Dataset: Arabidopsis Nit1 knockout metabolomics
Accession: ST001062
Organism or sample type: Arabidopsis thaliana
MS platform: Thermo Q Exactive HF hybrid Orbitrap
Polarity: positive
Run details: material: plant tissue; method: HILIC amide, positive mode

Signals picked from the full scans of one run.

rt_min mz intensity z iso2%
7.15 380.0973 2.2e6 1 6
7.15 208.1812 2.0e6 1 -
7.15 307.0794 1.9e6 1 6
7.15 180.0882 1.8e6 1 -
7.17 129.1215 8.3e6 1 -
7.17 396.1771 1.3e6 1 -
7.18 146.0636 7.6e6 1 -
7.18 252.2074 4.2e6 1 -
7.19 146.0604 4.6e6 1 -
7.19 325.1398 3.4e6 1 -
7.19 329.1711 1.2e6 1 -
7.19 215.1023 1.2e6 1 -
7.19 212.0591 1.2e6 - -
7.20 793.3297 1.9e6 1 13
7.21 576.2295 7.7e6 1 -
7.21 323.0565 4.7e6 1 11
7.21 597.1588 2.8e6 1 -
7.21 381.1774 1.9e6 1 -
7.22 386.1307 7.2e6 1 8
7.22 224.0777 6.4e6 1 8
7.22 100.0758 6.2e6 - -
7.22 146.0813 5.3e6 1 -
7.22 335.0743 2.4e6 1 10
7.22 504.0435 2.1e6 1 20
7.22 541.9996 1.8e6 1 28
7.22 483.1141 1.8e6 1 10
7.22 559.2029 1.8e6 1 7
7.22 207.1382 1.5e6 1 -
7.22 118.0653 1.4e6 - -
7.22 466.0877 1.2e6 1 11
7.22 256.2023 2.9e6 1 -
7.23 303.1933 1.9e6 1 -
7.24 176.0920 1.1e6 1 -
7.25 217.1186 9.5e6 1 -
7.25 255.0745 2.5e6 1 7
7.25 328.1971 1.2e6 1 -
7.25 282.1201 4.4e6 1 -
7.26 490.1925 1.7e6 1 -
7.27 74.0965 3.4e6 - -
7.27 393.0798 1.6e6 - -
7.28 522.2011 5.3e6 1 -
7.28 578.2451 3.5e6 1 5
7.28 104.0530 1.3e6 - -
7.28 225.9704 1.3e6 - -
7.28 422.1662 6.7e6 - -
7.28 133.0320 5.3e6 1 4
7.28 158.0612 3.4e6 - -
7.29 70.0653 8.8e6 1 -
7.29 118.0687 6.7e6 1 -
7.29 271.1512 6.4e6 1 9
7.30 439.2191 2.7e6 1 -
7.30 300.1658 1.8e6 - -
7.30 121.0861 1.2e6 - -
7.31 255.0978 6.5e6 1 -
7.31 323.0923 5.0e6 - -
7.31 305.1211 4.5e6 1 -
7.31 123.0554 2.3e6 - -
7.31 578.2085 1.4e6 1 -
7.31 201.1713 1.2e6 - -
7.31 203.1029 2.2e6 - -
7.32 100.0758 5.2e6 - -
7.32 250.1475 4.9e6 - -
7.33 288.1037 4.6e6 1 -
7.33 225.0759 3.6e6 1 -
7.33 443.0956 2.5e6 1 -
7.33 207.0654 2.1e6 - -
7.33 241.0588 1.6e6 - -
7.33 221.0924 1.3e6 - -
7.33 423.1696 1.2e6 1 -
7.33 409.1111 3.3e6 1 -
7.33 432.1870 2.1e6 1 -
7.33 335.0742 1.9e6 1 5
7.33 116.0708 1.6e6 - -
7.34 101.0422 2.7e6 - -
7.35 246.1339 6.8e6 1 -
7.35 279.1110 2.9e6 1 -
7.35 386.1517 1.5e6 - -
7.35 244.2136 8.1e6 1 -
7.36 375.0926 3.8e6 1 2
7.36 74.0966 3.4e6 1 -
7.36 247.0791 1.3e6 - -
7.36 118.0613 1.1e6 - -
7.38 492.1485 8.1e6 1 9
7.38 380.0780 6.5e6 1 10
7.38 181.0586 5.9e6 1 -
7.38 74.0966 3.4e6 - -
7.38 413.0486 2.3e6 1 6
7.38 160.0970 2.1e6 1 -
7.38 476.1747 1.7e6 1 -
7.39 141.0660 9.2e6 1 -
7.39 146.1653 5.8e6 1 -
7.39 379.0828 1.7e6 - -
7.39 111.0554 1.3e6 - -
7.39 268.1158 1.3e6 - -
7.39 389.0973 1.2e6 1 -
7.40 118.0864 5.1e6 1 -
7.40 123.0669 3.7e6 1 -
7.40 215.1025 2.9e6 - -
7.41 284.0899 6.2e6 - -
7.41 212.1761 4.3e6 1 -
7.41 237.0848 1.7e6 - -
7.41 127.0391 1.7e6 1 -
7.41 208.0641 1.3e6 - -
7.42 146.0636 7.8e6 - -
7.42 350.0866 3.6e6 1 6
7.42 74.0966 3.1e6 - -
7.42 234.0201 2.8e6 - -
7.42 244.0795 1.8e6 - -
7.42 249.0374 1.8e6 1 -
7.42 246.0201 1.5e6 - -
7.43 217.0509 4.9e6 1 9
7.43 100.0758 4.8e6 - -
7.43 359.0856 2.7e6 1 -
7.43 242.0428 1.9e6 1 6
7.43 553.1803 3.4e6 1 10
7.43 353.1713 2.5e6 1 -
7.43 130.0501 1.7e6 - -
7.43 319.1405 1.3e6 1 -
7.44 180.0869 7.6e6 1 -
7.44 198.0975 4.2e6 1 -
7.44 72.0445 2.7e6 1 -
7.44 145.0497 2.6e6 - -
7.44 337.0897 2.6e6 1 -
7.44 131.1293 1.9e6 1 -
7.44 85.0286 1.8e6 - -
7.44 200.0323 1.6e6 - -
7.45 100.0758 5.4e6 - -
7.45 134.0813 1.4e6 - -
7.45 201.1713 5.9e6 1 -
7.45 274.0125 3.3e6 1 10
7.45 289.9865 2.8e6 - -
7.46 236.0566 2.3e6 - -
7.47 314.1449 2.9e6 1 -
7.47 286.1500 2.7e6 1 -
7.47 397.1658 1.6e6 1 -
7.47 162.0221 1.2e6 - -
7.47 349.0900 2.1e6 - -
7.47 184.0485 1.9e6 - -
7.47 230.1390 1.9e6 1 -
7.48 86.0602 1.8e6 - -
7.48 430.1479 1.7e6 1 -
7.49 147.0897 3.1e6 - -
7.49 527.9839 1.6e6 1 25
7.49 128.0820 1.3e6 - -
7.50 391.1272 8.0e6 1 -
7.50 277.1221 3.4e6 - -
7.50 394.2012 2.3e6 1 -
7.50 328.1395 6.2e6 1 -
7.50 219.1342 5.7e6 1 -
7.50 240.1268 4.0e6 1 5
7.50 204.0870 1.9e6 1 -
7.50 237.0874 1.3e6 - -
7.51 490.0279 6.1e6 1 20
7.51 142.0687 4.8e6 1 -
7.51 410.0710 3.4e6 1 17
7.51 245.1499 2.8e6 - -
7.51 515.2244 2.0e6 1 -
7.51 97.0888 1.7e6 - -
7.51 196.0641 1.7e6 - -
7.51 497.1298 1.5e6 1 8
7.51 474.0541 1.4e6 1 7
7.51 339.0936 1.4e6 1 -
7.51 149.0633 1.3e6 - -
7.51 394.0970 1.2e6 1 -
7.51 98.0602 5.1e6 - -
7.51 158.0814 4.6e6 1 -
7.51 398.2291 3.7e6 1 -
7.51 378.1399 2.8e6 1 -
7.51 96.0809 2.0e6 - -
7.51 192.0514 1.6e6 - -
7.51 335.1606 1.5e6 1 -
7.51 176.0920 1.4e6 - -
7.52 315.1344 1.4e6 1 -
7.52 176.0742 1.1e6 - -
7.53 220.0642 3.2e6 1 -
7.53 148.0968 2.7e6 - -
7.53 146.0818 1.6e6 - -
7.53 484.2773 1.3e6 - -
7.53 120.0657 1.2e6 - -
7.54 133.1166 7.7e6 - -
7.54 307.0795 7.7e6 1 -
7.54 399.0694 6.0e6 1 5
7.54 553.1802 5.4e6 1 9
7.54 299.0557 3.8e6 - -
7.54 249.0374 3.2e6 - -
7.54 537.2064 2.4e6 1 -
7.54 383.0955 1.8e6 1 -
7.54 133.1104 1.7e6 - -
7.54 102.0551 1.6e6 - -
7.54 213.1237 1.6e6 - -
7.54 421.1115 1.4e6 1 -
7.54 799.3406 1.3e6 1 -
7.54 569.1509 1.3e6 - -
7.54 89.1075 1.3e6 - -
7.54 215.1505 1.2e6 - -
7.54 182.0816 6.5e6 1 -
7.54 146.1653 2.2e6 - -
7.54 333.0587 1.6e6 - -
7.55 119.0898 7.2e6 1 -
7.55 217.0508 4.0e6 - -
7.56 250.0150 9.1e6 - -
7.56 291.1055 6.4e6 1 -
7.56 329.1382 5.5e6 1 5
7.56 70.0653 5.2e6 - -
7.56 258.1139 3.5e6 - -
7.56 236.1318 2.9e6 1 -
7.56 317.0848 2.2e6 - -
7.56 321.0378 1.8e6 - -
7.56 184.0583 1.4e6 - -
7.56 203.2234 1.1e6 - -
7.56 453.1376 1.1e6 - -
7.56 319.1005 5.3e6 1 -
7.56 64.0160 3.9e6 - -
7.56 497.9943 3.4e6 1 22
7.56 154.0953 2.4e6 - -
7.58 162.0504 7.8e6 - -
7.58 274.0901 4.5e6 1 -
7.58 324.0105 2.3e6 - -
7.58 182.0613 1.7e6 1 -
7.58 617.9953 1.2e6 - -
7.58 160.0347 8.2e6 1 -
7.58 64.0161 7.1e6 - -
7.58 70.0653 6.7e6 - -
7.58 226.9518 6.1e6 - -
7.58 362.0708 4.9e6 1 -
7.58 550.0080 4.1e6 1 12
7.58 158.9643 2.8e6 - -
7.58 242.9857 1.4e6 - -
7.58 348.0551 1.2e6 - -
7.59 187.1136 9.3e6 1 -
7.59 177.1563 4.5e6 - -
7.59 195.0244 2.7e6 1 -
7.59 184.0405 1.7e6 - -
7.59 225.0350 1.5e6 - -
7.59 221.0037 7.0e6 1 -
7.59 462.0331 4.1e6 1 -
7.59 468.0047 4.0e6 1 12
7.59 236.0719 3.1e6 1 -
7.59 446.0225 2.2e6 1 -
7.59 205.0686 2.1e6 - -
7.59 200.0179 1.6e6 - -
7.60 138.0528 4.3e6 - -
7.60 178.9929 4.0e6 - -
7.60 116.0652 2.3e6 - -
7.61 213.0373 5.8e6 - -
7.62 168.0456 5.5e6 1 -
7.62 170.0484 4.5e6 - -
7.62 114.0375 3.2e6 - -
7.62 154.1680 2.7e6 - -
7.62 192.0303 2.5e6 - -
7.62 116.0636 1.5e6 - -
7.63 347.1318 8.3e6 1 -
7.63 275.0676 4.9e6 - -
7.63 240.0846 2.7e6 - -
7.63 257.0635 2.6e6 - -
7.63 218.0284 2.2e6 - -
7.63 366.0658 2.1e6 - -
7.63 87.0265 1.9e6 - -
7.63 317.1210 1.9e6 - -
7.63 182.0817 1.9e6 - -
7.63 424.0404 1.8e6 - -
7.63 118.0322 3.8e6 - -
7.63 342.1765 3.3e6 1 -
7.63 87.0442 2.9e6 - -
7.63 240.0506 2.3e6 1 -
7.63 272.1258 2.3e6 - -
7.63 128.0530 1.8e6 - -
7.63 441.0684 1.7e6 - -
7.63 575.1020 1.7e6 - -
7.63 311.1278 1.5e6 - -
7.63 148.0428 1.4e6 - -
7.64 445.0928 9.8e6 1 8
7.64 243.0479 7.4e6 1 8
7.64 344.0839 5.2e6 1 -
7.64 211.0693 5.2e6 1 -
7.64 276.0034 4.5e6 - -
7.64 182.0306 4.3e6 - -
7.64 423.1107 3.0e6 1 22
7.64 693.0721 3.0e6 - -
7.64 86.0602 2.8e6 - -
7.64 130.0865 2.5e6 - -
7.64 130.0323 2.3e6 - -
7.64 333.1088 2.1e6 - -
7.64 553.1196 2.0e6 - -
7.64 188.0556 1.9e6 - -
7.64 158.0926 1.6e6 - -
7.64 190.0713 1.5e6 - -
7.64 228.0848 1.3e6 - -
7.64 347.0957 1.2e6 - -
7.64 210.0377 5.8e6 1 24
7.64 286.1402 4.6e6 1 -
7.64 98.0602 3.9e6 - -
7.64 457.0774 3.5e6 - -
7.64 294.1074 3.1e6 1 -
7.64 319.1294 2.9e6 - -
7.64 342.1045 2.6e6 - -
7.64 409.1700 2.0e6 - -
7.64 297.1062 1.8e6 - -
7.64 354.1749 1.7e6 - -
7.64 302.0656 1.5e6 - -
7.64 558.1831 1.3e6 - -
7.64 218.0461 1.1e6 - -
7.65 250.0150 9.3e6 - -
7.65 315.1225 5.0e6 1 -
7.65 414.1047 3.2e6 1 -
7.65 189.0872 1.6e6 - -
7.65 488.1415 1.6e6 - -
7.65 298.1152 1.5e6 - -
7.65 238.0924 1.4e6 - -
7.65 454.0995 1.3e6 - -
7.65 303.0512 1.2e6 - -
7.65 115.7277 1.2e6 - -
7.65 116.4153 1.2e6 - -
7.66 100.0758 5.7e6 - -
7.66 130.0501 2.5e6 - -
7.66 117.0679 2.0e6 - -
7.66 257.1168 1.9e6 - -
7.66 261.1273 1.4e6 - -
7.66 332.1344 1.4e6 - -
7.66 247.1293 1.3e6 - -
7.66 198.0975 7.0e6 1 -
7.66 180.0869 3.1e6 - -
7.67 101.0599 4.5e6 - -
7.67 346.0961 3.3e6 - -
7.67 225.0760 3.3e6 - -
7.67 368.0779 1.8e6 - -
7.67 66.1154 1.6e6 - -
7.67 229.0322 6.4e6 - -
7.67 299.1341 4.4e6 1 -
7.67 80.2772 3.1e6 - -
7.67 444.1153 3.1e6 1 -
7.67 175.1406 2.9e6 - -
7.67 263.0742 2.9e6 - -
7.67 137.0811 2.7e6 - -
7.67 189.1236 2.1e6 - -
7.67 80.2787 2.0e6 - -
7.67 68.1297 1.7e6 - -
7.67 213.0849 1.6e6 - -
7.67 153.6816 1.5e6 - -
7.67 177.0873 1.4e6 - -
7.67 287.1355 1.3e6 - -
7.67 414.1977 1.2e6 - -
7.67 83.0493 1.2e6 - -
7.68 74.0966 3.7e6 - -
7.68 66.1158 3.3e6 - -
7.68 259.1406 3.1e6 - -
7.68 205.1186 2.2e6 - -
7.68 150.8692 1.5e6 - -
7.68 155.5001 1.5e6 - -
7.68 245.0062 1.4e6 - -
7.68 224.0773 1.1e6 - -
7.69 512.2069 8.9e6 1 -
7.69 218.1027 7.8e6 1 -
7.69 154.1558 4.3e6 - -
7.69 101.0422 1.9e6 - -
7.69 344.1922 1.7e6 - -
7.69 136.0971 1.5e6 - -
7.69 177.1235 1.3e6 - -
7.69 166.0724 1.3e6 - -
7.69 150.1400 1.2e6 - -
7.69 124.0395 5.7e6 - -
7.69 507.1384 5.7e6 1 9
7.69 191.1029 4.9e6 - -
7.69 187.0370 4.4e6 - -
7.69 129.0370 3.4e6 - -
7.69 161.0382 2.8e6 - -
7.69 119.0897 2.6e6 - -
7.69 285.1085 2.5e6 - -
7.69 113.0000 2.1e6 - -
7.69 335.1607 1.8e6 - -
7.69 329.0418 1.7e6 - -
7.69 132.0657 1.7e6 - -
7.69 690.2255 1.2e6 1 -
7.69 130.0653 1.2e6 - -
7.69 142.0866 1.2e6 - -
7.70 294.1551 6.5e6 1 -
7.70 302.1351 4.2e6 1 12
7.70 163.0901 2.8e6 - -
7.70 159.0767 2.0e6 - -
7.70 137.0633 1.7e6 - -
7.70 285.0402 1.6e6 - -
7.70 132.1021 1.5e6 - -
7.70 164.0556 1.4e6 - -
7.70 315.0991 1.2e6 - -
7.71 272.1344 6.3e6 1 -
7.71 255.1079 4.1e6 1 -
7.71 300.1658 2.6e6 - -
7.71 430.1749 2.4e6 1 -
7.71 143.0817 1.7e6 - -
7.71 135.0469 1.1e6 - -
7.71 217.0897 7.5e6 1 -
7.71 305.1423 6.6e6 1 -
7.71 261.1161 6.0e6 - -
7.71 210.0976 3.8e6 1 14
7.71 391.1247 3.0e6 - -
7.71 193.0710 2.8e6 - -
7.71 475.1906 2.3e6 - -
7.71 399.1881 2.0e6 1 -
7.71 190.1076 1.8e6 - -
7.71 97.0286 1.6e6 - -
